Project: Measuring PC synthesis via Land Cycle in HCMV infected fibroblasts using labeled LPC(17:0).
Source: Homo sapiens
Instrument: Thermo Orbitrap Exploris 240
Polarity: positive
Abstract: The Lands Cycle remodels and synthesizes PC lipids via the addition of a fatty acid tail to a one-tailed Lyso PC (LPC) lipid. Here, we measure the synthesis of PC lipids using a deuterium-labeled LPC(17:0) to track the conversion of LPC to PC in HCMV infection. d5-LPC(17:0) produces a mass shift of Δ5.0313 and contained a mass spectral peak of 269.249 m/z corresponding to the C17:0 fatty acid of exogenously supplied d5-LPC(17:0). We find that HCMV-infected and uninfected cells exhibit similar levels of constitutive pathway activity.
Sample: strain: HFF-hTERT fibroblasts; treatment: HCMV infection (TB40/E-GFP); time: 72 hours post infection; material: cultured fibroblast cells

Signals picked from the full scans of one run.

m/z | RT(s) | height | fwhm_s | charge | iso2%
920.671 | 545 | 1.4e5 | 7 | 1 | -
918.652 | 545 | 7.8e4 | 5 | - | -
902.720 | 545 | 7.5e4 | 13 | - | -
732.707 | 545 | 7.2e4 | 3 | - | -
670.671 | 546 | 6.6e5 | 3 | 1 | -
763.764 | 546 | 3.0e5 | 4 | 1 | -
716.559 | 546 | 3.0e5 | 6 | 1 | -
313.274 | 546 | 2.9e5 | 5 | - | -
896.670 | 546 | 1.9e5 | 6 | 1 | -
714.677 | 546 | 1.3e5 | 3 | - | -
802.668 | 546 | 1.1e5 | 22 | 1 | -
656.655 | 546 | 1.1e5 | 4 | - | -
607.506 | 546 | 1.1e5 | 4 | - | -
789.761 | 546 | 9.8e4 | 4 | - | -
595.546 | 546 | 8.2e4 | 3 | - | -
653.570 | 546 | 6.3e4 | 8 | - | -
633.619 | 546 | 6.1e4 | 3 | - | -
684.627 | 547 | 6.7e5 | 6 | 1 | 13
628.587 | 547 | 3.8e5 | 4 | 1 | -
851.697 | 547 | 2.0e5 | 16 | 1 | -
666.603 | 547 | 1.3e5 | 7 | 1 | -
678.603 | 547 | 1.3e5 | 4 | 1 | -
327.289 | 547 | 1.2e5 | 5 | - | -
638.574 | 547 | 1.0e5 | 4 | - | -
688.640 | 547 | 9.3e4 | 4 | - | -
683.558 | 547 | 8.0e4 | 4 | - | -
762.696 | 547 | 7.6e4 | 3 | - | -
855.730 | 547 | 6.3e4 | 13 | - | -
633.543 | 548 | 4.3e5 | 5 | 1 | 20
671.558 | 548 | 1.3e5 | 7 | 1 | -
912.705 | 548 | 7.9e4 | 6 | 1 | -
593.550 | 548 | 4.0e5 | 6 | 1 | -
712.681 | 548 | 2.5e5 | 7 | 1 | -
750.697 | 548 | 6.7e4 | 7 | - | -
548.540 | 549 | 3.5e5 | 5 | 1 | -
649.592 | 549 | 1.9e5 | 4 | 1 | -
970.687 | 549 | 8.5e4 | 6 | 1 | -
762.543 | 550 | 9.4e4 | 5 | 1 | -
748.527 | 550 | 8.1e4 | 5 | 1 | -
631.613 | 550 | 7.3e4 | 4 | - | -
849.710 | 551 | 7.0e4 | 21 | - | -
620.634 | 552 | 4.2e5 | 5 | 1 | -
660.626 | 553 | 3.2e5 | 4 | 1 | -
617.548 | 553 | 2.6e5 | 5 | 1 | -
577.555 | 553 | 2.2e5 | 5 | 1 | -
595.566 | 553 | 2.0e5 | 5 | 1 | -
739.765 | 553 | 1.8e5 | 3 | 1 | -
724.527 | 553 | 1.8e5 | 5 | 1 | -
946.686 | 553 | 1.6e5 | 6 | 1 | 26
679.584 | 553 | 1.5e5 | 10 | 1 | -
696.686 | 553 | 1.3e5 | 5 | - | -
697.690 | 553 | 1.0e5 | 4 | - | -
968.668 | 553 | 8.8e4 | 6 | - | -
339.289 | 553 | 6.8e4 | 4 | - | -
765.760 | 553 | 6.8e4 | 3 | - | -
686.621 | 553 | 6.8e4 | 6 | - | -
830.663 | 553 | 1.9e5 | 7 | 1 | 18
738.543 | 553 | 1.5e5 | 7 | 1 | -
654.603 | 553 | 1.2e5 | 6 | 1 | -
871.697 | 553 | 1.2e5 | 17 | - | -
758.723 | 553 | 1.1e5 | 11 | 1 | -
844.678 | 553 | 1.0e5 | 17 | 1 | -
659.558 | 553 | 9.7e4 | 6 | 1 | -
619.566 | 553 | 7.8e4 | 5 | - | -
682.670 | 553 | 7.2e4 | 3 | - | -
550.556 | 554 | 1.3e5 | 5 | - | -
875.725 | 554 | 9.9e4 | 19 | 1 | 48
686.642 | 556 | 2.1e5 | 4 | 1 | -
765.780 | 556 | 9.3e4 | 5 | 1 | -
777.760 | 557 | 5.4e5 | 4 | 1 | -
676.640 | 557 | 4.3e5 | 4 | 1 | -
737.749 | 557 | 3.9e5 | 3 | 1 | -
688.600 | 557 | 1.9e5 | 4 | 1 | -
750.543 | 557 | 1.3e5 | 7 | 1 | -
709.718 | 557 | 1.1e5 | 3 | - | -
934.686 | 557 | 1.1e5 | 5 | - | -
740.614 | 557 | 9.4e4 | 3 | - | -
675.645 | 557 | 9.3e4 | 3 | - | -
791.776 | 557 | 8.6e4 | 4 | - | -
690.656 | 557 | 7.8e4 | 3 | - | -
763.745 | 557 | 7.3e4 | 3 | - | -
614.623 | 557 | 2.7e5 | 4 | 1 | -
870.693 | 557 | 2.3e5 | 19 | - | -
574.592 | 557 | 2.0e5 | 4 | - | -
694.681 | 557 | 1.4e5 | 4 | - | -
776.764 | 557 | 1.2e5 | 4 | - | -
754.574 | 557 | 1.2e5 | 6 | 1 | -
972.701 | 557 | 9.9e4 | 5 | 1 | -
693.723 | 557 | 8.4e4 | 3 | - | -
768.671 | 557 | 7.3e4 | 17 | - | -
679.430 | 558 | 3.3e5 | 4 | 1 | -
780.550 | 558 | 1.8e5 | 5 | 1 | -
910.686 | 558 | 1.4e5 | 7 | 1 | -
730.574 | 558 | 1.1e5 | 7 | 1 | -
688.527 | 558 | 6.4e4 | 3 | - | -
831.732 | 559 | 1.5e5 | 12 | 1 | -
583.566 | 560 | 7.2e5 | 4 | 1 | -
658.649 | 560 | 6.2e5 | 5 | 1 | -
676.659 | 560 | 6.2e5 | 4 | 1 | -
684.686 | 560 | 3.9e5 | 4 | 1 | -
698.642 | 560 | 3.1e5 | 4 | 1 | -
454.397 | 560 | 2.3e5 | 11 | - | -
752.676 | 560 | 2.2e5 | 7 | 1 | -
327.289 | 560 | 2.1e5 | 4 | - | -
697.608 | 560 | 1.8e5 | 6 | 1 | -
777.780 | 560 | 1.6e5 | 3 | 1 | -
691.527 | 561 | 3.6e5 | 5 | 1 | -
743.540 | 561 | 1.1e5 | 6 | - | -
653.571 | 561 | 9.9e4 | 5 | - | -
692.618 | 561 | 8.6e4 | 4 | - | -
794.686 | 561 | 6.2e4 | 14 | - | -
843.730 | 562 | 1.6e5 | 12 | - | -
762.542 | 562 | 1.5e5 | 6 | - | -
984.702 | 562 | 1.2e5 | 4 | 1 | -
852.683 | 562 | 9.2e4 | 21 | - | -
669.613 | 562 | 3.7e5 | 4 | - | -
625.576 | 562 | 3.3e5 | 4 | 1 | -
1267.172 | 562 | 2.6e5 | 3 | 1 | -
1300.123 | 562 | 2.4e5 | 3 | 1 | -
656.618 | 562 | 1.6e5 | 4 | - | -
1037.834 | 562 | 1.5e5 | 5 | 1 | -
713.547 | 562 | 1.0e5 | 4 | - | -
828.683 | 562 | 9.5e4 | 12 | 1 | -
777.516 | 562 | 9.2e4 | 3 | - | -
851.520 | 562 | 6.5e4 | 3 | - | -
769.674 | 562 | 6.2e4 | 26 | - | -
878.698 | 562 | 6.2e4 | 21 | - | -
715.545 | 563 | 5.2e5 | 5 | 1 | -
770.702 | 563 | 5.0e5 | 4 | 1 | -
698.665 | 563 | 4.5e5 | 4 | 1 | -
724.681 | 563 | 4.0e5 | 4 | 1 | -
684.613 | 563 | 2.9e5 | 37 | - | -
686.609 | 563 | 2.5e5 | 4 | 1 | -
732.536 | 563 | 2.5e5 | 4 | 1 | -
784.718 | 563 | 2.4e5 | 4 | 1 | -
705.517 | 563 | 2.2e5 | 4 | 1 | -
691.564 | 563 | 2.2e5 | 4 | 1 | -
783.532 | 563 | 1.6e5 | 4 | - | -
562.556 | 563 | 1.5e5 | 3 | - | -
769.707 | 563 | 1.2e5 | 4 | - | -
858.693 | 563 | 1.2e5 | 16 | 1 | -
620.561 | 563 | 1.2e5 | 5 | - | -
709.528 | 563 | 1.0e5 | 3 | - | -
1044.819 | 563 | 7.2e4 | 4 | - | -
814.710 | 563 | 7.1e4 | 3 | - | -
816.683 | 563 | 6.9e4 | 9 | - | -
735.572 | 563 | 6.7e4 | 3 | - | -
832.702 | 563 | 6.6e4 | 7 | - | -
626.233 | 563 | 6.1e4 | 11 | - | -
209.117 | 564 | 4.6e5 | 67 | - | -
768.589 | 564 | 1.2e5 | 4 | 1 | -
844.734 | 564 | 1.1e5 | 12 | - | -
884.709 | 564 | 8.3e4 | 18 | - | -
948.702 | 564 | 7.4e4 | 13 | - | -
949.706 | 564 | 7.1e4 | 5 | - | -
484.275 | 564 | 6.4e4 | 23 | - | -
846.291 | 565 | 5.4e5 | 4 | 1 | 66
738.543 | 565 | 2.3e5 | 6 | 1 | -
960.702 | 565 | 1.4e5 | 6 | 1 | -
928.758 | 565 | 8.7e4 | 13 | - | -
982.683 | 565 | 6.4e4 | 4 | - | -
634.649 | 566 | 5.8e5 | 5 | 1 | -
863.725 | 566 | 1.4e5 | 16 | 1 | -
678.656 | 566 | 6.8e4 | 3 | - | -
674.642 | 566 | 3.7e5 | 4 | 1 | -
753.780 | 566 | 1.7e5 | 4 | 1 | -
696.686 | 566 | 7.3e4 | 4 | - | -
591.571 | 566 | 6.5e4 | 6 | - | -
609.582 | 566 | 6.4e4 | 3 | - | -
631.563 | 567 | 7.5e4 | 6 | - | -
678.676 | 569 | 9.7e4 | 5 | - | -
726.543 | 569 | 8.3e4 | 5 | - | -
986.717 | 569 | 6.2e4 | 9 | 1 | -
686.642 | 570 | 6.5e5 | 4 | 1 | 11
765.780 | 570 | 2.7e5 | 4 | 1 | -
696.613 | 570 | 1.3e5 | 9 | 1 | -
702.543 | 570 | 1.3e5 | 6 | 1 | -
924.702 | 570 | 1.0e5 | 7 | 1 | -
383.331 | 570 | 7.2e4 | 6 | - | -
791.776 | 570 | 7.0e4 | 4 | - | -
980.277 | 571 | 7.8e5 | 4 | 1 | 72
588.608 | 571 | 7.6e4 | 4 | - | -
672.665 | 572 | 7.9e4 | 4 | - | -
690.675 | 572 | 7.9e4 | 5 | - | -
841.745 | 573 | 7.3e4 | 3 | 2 | -
619.563 | 574 | 1.9e5 | 4 | 1 | -
579.571 | 574 | 1.5e5 | 4 | - | -
780.707 | 574 | 9.7e4 | 11 | 1 | -
719.558 | 574 | 8.5e4 | 6 | 1 | -
703.584 | 575 | 7.0e5 | 5 | 1 | 13
768.707 | 575 | 3.1e5 | 6 | 1 | -
509.456 | 575 | 2.5e5 | 7 | 1 | -
537.488 | 575 | 1.6e5 | 5 | 1 | -
597.582 | 575 | 1.1e5 | 4 | - | -
725.639 | 575 | 6.3e4 | 3 | - | -
740.712 | 576 | 1.0e5 | 5 | 1 | -
724.527 | 576 | 1.4e5 | 5 | 1 | -
974.717 | 577 | 1.2e5 | 7 | 1 | -
904.759 | 578 | 6.4e4 | 19 | 1 | -
688.657 | 579 | 1.6e5 | 4 | 1 | -
